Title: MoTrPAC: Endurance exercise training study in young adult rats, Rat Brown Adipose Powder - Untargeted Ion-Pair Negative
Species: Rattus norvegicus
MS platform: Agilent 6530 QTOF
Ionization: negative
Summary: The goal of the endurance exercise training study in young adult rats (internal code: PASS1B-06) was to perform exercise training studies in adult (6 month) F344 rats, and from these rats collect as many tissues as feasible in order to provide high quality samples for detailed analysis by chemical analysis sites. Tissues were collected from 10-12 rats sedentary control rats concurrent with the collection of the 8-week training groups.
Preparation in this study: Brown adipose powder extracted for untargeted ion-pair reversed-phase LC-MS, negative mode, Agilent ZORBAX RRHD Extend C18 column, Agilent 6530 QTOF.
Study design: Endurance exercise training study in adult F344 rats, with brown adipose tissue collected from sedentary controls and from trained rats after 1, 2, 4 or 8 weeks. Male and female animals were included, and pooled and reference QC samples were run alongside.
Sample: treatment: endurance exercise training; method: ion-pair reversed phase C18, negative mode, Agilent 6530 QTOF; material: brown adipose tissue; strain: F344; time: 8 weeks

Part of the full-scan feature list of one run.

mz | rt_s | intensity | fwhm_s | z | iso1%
684.298 | 932 | 1.9e5 | 6 | 1 | 30
769.276 | 932 | 5.9e4 | 7 | 1 | 32
681.324 | 932 | 5.6e4 | 5 | 1 | 34
241.217 | 932 | 1.5e4 | 5 | - | -
436.284 | 933 | 9.1e4 | 5 | 1 | 24
854.253 | 933 | 2.9e4 | 8 | 1 | 34
939.231 | 933 | 1.6e4 | 8 | 1 | 35
303.234 | 935 | 1.2e6 | 5 | 1 | 23
388.211 | 935 | 8.5e4 | 5 | 1 | 23
385.236 | 935 | 5.3e4 | 5 | 1 | 23
629.455 | 935 | 4.2e4 | 4 | 1 | 43
607.473 | 935 | 3.8e4 | 4 | 1 | 49
541.326 | 935 | 2.0e4 | 6 | 1 | 31
473.283 | 936 | 5.1e4 | 5 | 1 | 29
623.416 | 936 | 1.4e4 | 7 | 1 | 44
524.300 | 937 | 9.7e4 | 5 | 1 | 27
609.277 | 937 | 2.1e4 | 5 | 1 | 27
390.269 | 938 | 6.8e4 | 4 | 1 | 24
571.337 | 938 | 3.6e4 | 7 | 1 | 36
511.305 | 939 | 3.4e4 | 5 | 1 | 28
568.362 | 939 | 1.8e4 | 7 | 1 | 34
462.299 | 940 | 4.5e4 | 5 | 1 | 25
279.233 | 941 | 3.1e6 | 5 | 1 | 19
559.473 | 941 | 1.7e5 | 5 | 1 | 41
364.211 | 941 | 1.3e5 | 6 | 1 | 21
581.455 | 941 | 1.2e5 | 5 | 1 | 41
361.236 | 941 | 1.1e5 | 6 | 1 | 22
595.319 | 941 | 4.4e4 | 6 | 1 | 37
299.259 | 941 | 3.1e4 | 5 | 1 | 20
446.214 | 941 | 1.6e4 | 6 | 1 | 27
663.458 | 941 | 1.5e4 | 5 | 1 | 50
241.217 | 941 | 1.5e4 | 6 | 1 | 17
656.831 | 943 | 1.4e4 | 20 | - | -
329.249 | 945 | 3.5e5 | 5 | 1 | 24
414.226 | 945 | 2.3e4 | 5 | 1 | 31
543.341 | 945 | 1.4e4 | 6 | 1 | 38
480.309 | 946 | 4.8e4 | 6 | 1 | 32
621.334 | 946 | 2.4e4 | 6 | 1 | 36
805.439 | 946 | 2.0e4 | 5 | 1 | 54
411.252 | 946 | 1.6e4 | 5 | 1 | 37
585.352 | 947 | 3.0e5 | 7 | 1 | 30
582.377 | 947 | 1.4e5 | 6 | 1 | 34
670.329 | 947 | 4.7e4 | 7 | 1 | 31
755.307 | 947 | 3.1e4 | 7 | 1 | 34
840.284 | 947 | 2.8e4 | 8 | 1 | 37
925.262 | 947 | 2.2e4 | 8 | 1 | 33
1108.714 | 947 | 1.5e4 | 5 | 1 | 56
1010.239 | 948 | 1.6e4 | 8 | 1 | 33
267.233 | 949 | 3.5e4 | 6 | 1 | 18
415.306 | 949 | 1.8e4 | 5 | 1 | 28
952.402 | 950 | 1.8e4 | 6 | 1 | 50
59.015 | 951 | 2.0e4 | 8 | - | -
602.348 | 952 | 1.3e4 | 6 | 1 | 46
571.854 | 953 | 1.4e4 | 21 | - | -
305.249 | 955 | 2.3e5 | 5 | 1 | 22
390.226 | 955 | 1.7e4 | 5 | 1 | 24
574.333 | 955 | 1.5e4 | 5 | - | -
552.350 | 956 | 3.8e4 | 5 | 1 | 30
735.242 | 956 | 2.4e4 | 4 | 1 | 22
820.220 | 956 | 1.6e4 | 4 | 1 | 32
387.252 | 956 | 1.5e4 | 5 | 1 | 29
565.287 | 957 | 7.5e4 | 5 | 1 | 24
650.264 | 957 | 3.0e4 | 5 | 1 | 28
961.626 | 957 | 2.1e4 | 5 | 1 | 55
283.264 | 957 | 1.7e4 | 8 | 1 | 22
480.310 | 958 | 6.5e5 | 6 | 1 | 26
562.314 | 958 | 2.7e4 | 6 | 1 | 31
1088.651 | 958 | 2.1e4 | 5 | 1 | 52
828.612 | 958 | 1.3e4 | 5 | 1 | 50
1003.673 | 959 | 9.2e4 | 5 | 1 | 54
415.307 | 959 | 2.3e4 | 5 | 1 | 26
582.379 | 960 | 1.6e6 | 6 | 1 | 31
585.353 | 960 | 1.3e6 | 7 | 1 | 30
1108.717 | 960 | 2.3e5 | 5 | 1 | 59
1105.741 | 960 | 9.3e4 | 4 | 1 | 65
664.381 | 960 | 6.3e4 | 6 | 1 | 32
667.355 | 960 | 4.8e4 | 8 | 1 | 33
508.341 | 960 | 2.6e4 | 6 | 1 | 27
568.363 | 960 | 1.6e4 | 6 | - | -
670.330 | 961 | 6.5e4 | 15 | 1 | 32
1193.693 | 961 | 3.9e4 | 9 | 1 | 56
355.264 | 962 | 2.2e4 | 5 | 1 | 28
778.597 | 963 | 3.3e5 | 5 | 1 | 46
255.233 | 964 | 4.0e6 | 6 | 1 | 16
511.473 | 964 | 3.3e5 | 5 | 1 | 38
533.455 | 964 | 1.0e5 | 6 | 1 | 33
860.599 | 964 | 3.0e4 | 6 | 1 | 50
863.574 | 964 | 1.9e4 | 6 | 1 | 42
337.236 | 965 | 1.2e5 | 7 | 1 | 20
340.211 | 965 | 1.1e5 | 7 | 1 | 18
615.458 | 965 | 1.5e4 | 5 | 1 | 43
840.284 | 967 | 3.7e4 | 15 | 1 | 32
755.307 | 967 | 2.9e4 | 17 | 1 | 31
1095.217 | 967 | 1.4e4 | 15 | - | -
146.966 | 968 | 5.4e4 | 93 | - | -
925.262 | 969 | 2.7e4 | 15 | 1 | 38
1010.240 | 969 | 1.9e4 | 15 | 1 | 34
331.265 | 971 | 3.6e5 | 6 | 1 | 24
416.242 | 971 | 1.6e4 | 5 | 1 | 27
413.268 | 971 | 1.3e4 | 5 | 1 | 28
281.249 | 972 | 4.0e6 | 6 | 1 | 18
563.505 | 972 | 2.9e5 | 5 | 1 | 41
366.226 | 972 | 1.4e5 | 7 | 1 | 21
804.612 | 972 | 5.1e4 | 7 | 1 | 48
635.502 | 972 | 3.0e4 | 6 | 1 | 49
445.254 | 972 | 1.5e4 | 7 | 1 | 24
585.486 | 973 | 1.2e5 | 6 | 1 | 38
363.252 | 973 | 1.2e5 | 7 | 1 | 21
667.489 | 973 | 1.9e4 | 5 | 1 | 43
448.229 | 973 | 1.9e4 | 7 | 1 | 23
464.315 | 978 | 5.3e4 | 6 | 1 | 28
269.249 | 981 | 4.4e4 | 5 | 1 | 21
623.350 | 984 | 1.5e4 | 6 | 1 | 35
982.991 | 985 | 5.1e5 | 4 | 1 | 21
980.016 | 985 | 1.8e5 | 4 | 1 | 22
307.264 | 987 | 1.9e5 | 6 | 1 | 24
470.261 | 987 | 2.7e4 | 8 | 1 | 37
599.367 | 987 | 2.5e4 | 7 | 1 | 35
389.267 | 987 | 1.4e4 | 6 | 1 | 20
392.242 | 987 | 1.4e4 | 6 | 1 | 28
911.764 | 991 | 1.4e4 | 54 | - | -
269.249 | 992 | 7.8e4 | 6 | 1 | 20
826.787 | 992 | 1.6e4 | 56 | - | -
978.594 | 993 | 5.8e4 | 6 | 1 | 58
915.599 | 993 | 2.9e4 | 6 | 1 | 57
741.809 | 994 | 1.6e4 | 56 | 1 | 7
571.854 | 995 | 2.0e4 | 56 | - | -
295.264 | 999 | 3.2e4 | 7 | 1 | 21
656.832 | 999 | 1.8e4 | 57 | - | -
996.742 | 1000 | 1.4e4 | 54 | - | -
486.876 | 1001 | 1.5e4 | 58 | - | -
417.322 | 1005 | 1.8e4 | 6 | 1 | 35
59.015 | 1005 | 1.5e4 | 23 | - | -
333.280 | 1008 | 1.7e4 | 7 | 1 | 23
614.355 | 1010 | 7.2e4 | 6 | 1 | 38
551.360 | 1010 | 4.5e4 | 6 | 1 | 38
636.337 | 1010 | 1.7e4 | 6 | 1 | 31
283.265 | 1011 | 5.6e4 | 6 | 1 | 17
765.559 | 1012 | 1.6e4 | 37 | - | -
762.543 | 1015 | 4.2e4 | 31 | 1 | 46
640.371 | 1015 | 1.5e4 | 7 | 1 | 42
124.983 | 1017 | 1.1e5 | 186 | - | -
667.625 | 1017 | 4.3e4 | 21 | 1 | 51
727.645 | 1017 | 2.5e4 | 22 | 1 | 53
730.621 | 1018 | 9.0e4 | 21 | - | -
764.555 | 1018 | 3.8e4 | 37 | - | -
732.624 | 1018 | 2.2e4 | 22 | 1 | 29
759.566 | 1018 | 1.8e4 | 30 | 1 | 46
761.581 | 1018 | 1.4e4 | 37 | - | -
283.265 | 1023 | 3.9e6 | 7 | 1 | 17
567.536 | 1023 | 2.7e5 | 6 | 1 | 40
368.242 | 1023 | 1.5e5 | 7 | 1 | 20
365.268 | 1023 | 1.4e5 | 7 | 1 | 23
589.518 | 1023 | 1.1e5 | 6 | 1 | 44
951.896 | 1023 | 3.8e4 | 8 | 1 | 79
671.521 | 1023 | 2.3e4 | 6 | 1 | 44
450.245 | 1023 | 1.9e4 | 8 | 1 | 24
447.271 | 1023 | 1.5e4 | 7 | 1 | 26
883.620 | 1026 | 1.5e4 | 15 | 1 | 65
309.313 | 1029 | 9.1e5 | 4 | 1 | 23
394.298 | 1029 | 5.5e4 | 4 | 1 | 22
391.323 | 1029 | 4.5e4 | 4 | 1 | 25
619.631 | 1030 | 2.5e4 | 4 | 1 | 49
327.230 | 1030 | 2.4e4 | 4 | - | -
978.012 | 1030 | 2.2e4 | 4 | 1 | 80
641.615 | 1030 | 2.2e4 | 4 | 1 | 45
571.913 | 1030 | 1.6e4 | 4 | - | -
761.659 | 1030 | 1.4e4 | 4 | - | -
124.997 | 1031 | 1.0e5 | 4 | - | -
763.623 | 1031 | 1.7e4 | 4 | - | -
759.644 | 1031 | 1.7e4 | 4 | - | -
297.184 | 1031 | 1.5e4 | 4 | 1 | 18
486.926 | 1031 | 1.4e4 | 4 | - | -
923.506 | 1036 | 2.6e4 | 6 | 1 | 55
982.991 | 1036 | 1.8e4 | 18 | - | -
606.380 | 1038 | 1.5e4 | 6 | 1 | 36
297.280 | 1045 | 3.2e4 | 6 | 1 | 20
335.296 | 1048 | 1.9e4 | 6 | 1 | 24
